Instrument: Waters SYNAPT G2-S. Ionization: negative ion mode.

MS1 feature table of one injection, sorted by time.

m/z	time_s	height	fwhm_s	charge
688.741	587	2.8e2	41	-
436.777	587	2.8e2	76	-
165.042	587	2.5e2	65	-
804.732	587	2.3e2	25	-
296.870	587	2.2e2	28	-
444.886	587	1.8e2	40	-
239.833	592	1.1e3	40	-
280.894	592	5.6e2	32	-
198.863	592	5.6e2	76	-
308.912	592	5.1e2	53	-
374.813	592	5.1e2	37	-
132.900	592	4.6e2	97	-
662.726	592	4.5e2	72	-
824.789	592	4.3e2	32	-
322.793	592	4.3e2	65	-
275.882	592	3.7e2	65	-
736.657	592	2.7e2	40	-
704.709	592	2.5e2	32	-
222.839	595	2.0e3	72	-
431.185	595	1.8e3	48	-
358.841	595	1.1e3	85	-
646.756	595	6.4e2	100	-
500.829	595	6.2e2	28	-
416.864	595	6.2e2	23	-
332.838	595	6.0e2	53	-
407.180	595	5.1e2	48	-
223.839	595	5.0e2	52	-
474.828	595	3.9e2	36	-
736.740	595	3.7e2	25	-
406.747	595	2.4e2	28	-
255.807	595	1.9e2	20	-
312.832	600	1.1e3	73	-
178.050	600	8.0e2	145	-
433.182	600	8.0e2	44	-
102.932	600	5.8e2	106	-
390.779	600	5.4e2	48	-
332.840	600	5.2e2	60	-
238.813	600	4.8e2	112	-
296.791	600	3.9e2	48	-
840.752	600	3.8e2	36	-
678.698	600	2.8e2	56	-
380.818	600	2.8e2	60	-
646.847	600	2.8e2	48	-
772.691	600	2.2e2	23	-
848.699	600	2.1e2	36	-
678.784	603	5.3e2	89	-
584.795	603	5.0e2	48	-
313.832	603	4.7e2	28	-
748.773	603	3.2e2	60	-
202.880	603	2.7e2	28	-
192.970	603	1.9e2	36	-
254.923	603	1.7e2	36	-
128.928	607	1.4e3	132	-
539.035	607	6.2e2	15	-
348.881	612	1.1e3	140	-
746.685	612	4.8e2	28	-
146.922	612	3.8e2	233	-
129.928	612	2.9e2	93	-
586.798	612	2.6e2	25	-
220.953	612	2.3e2	48	-
822.699	612	2.0e2	35	-
280.828	612	1.6e2	48	-
101.934	615	1.4e3	152	-
416.868	615	1.0e3	56	-
141.923	615	7.4e2	112	-
374.809	615	6.3e2	36	-
307.156	615	4.6e2	25	-
736.727	615	4.5e2	53	-
840.678	615	2.3e2	65	-
846.638	615	2.0e2	28	-
364.785	615	1.6e2	32	-
201.857	620	1.0e3	76	-
212.909	620	1.0e3	149	1
772.768	620	5.6e2	40	-
142.928	620	4.9e2	81	-
184.863	620	4.3e2	76	-
341.190	620	3.6e2	60	-
814.673	620	3.5e2	63	-
610.715	620	3.2e2	25	-
766.757	620	2.8e2	44	-
500.821	620	2.5e2	28	-
271.062	620	2.3e2	36	-
228.901	620	2.0e2	40	-
832.733	620	1.8e2	20	-
307.191	623	1.4e3	41	1
433.184	623	5.5e2	33	-
646.749	623	3.0e2	33	-
798.784	623	3.0e2	20	-
546.827	623	2.5e2	28	-
752.692	623	2.4e2	40	-
310.838	623	2.3e2	51	-
195.051	623	2.2e2	35	-
128.035	623	2.1e2	137	-
250.962	623	1.5e2	33	-
328.806	628	6.5e2	89	-
500.836	628	6.4e2	48	-
756.797	628	5.6e2	80	-
714.736	628	5.5e2	43	-
834.737	628	2.7e2	15	-
228.883	628	2.6e2	71	-
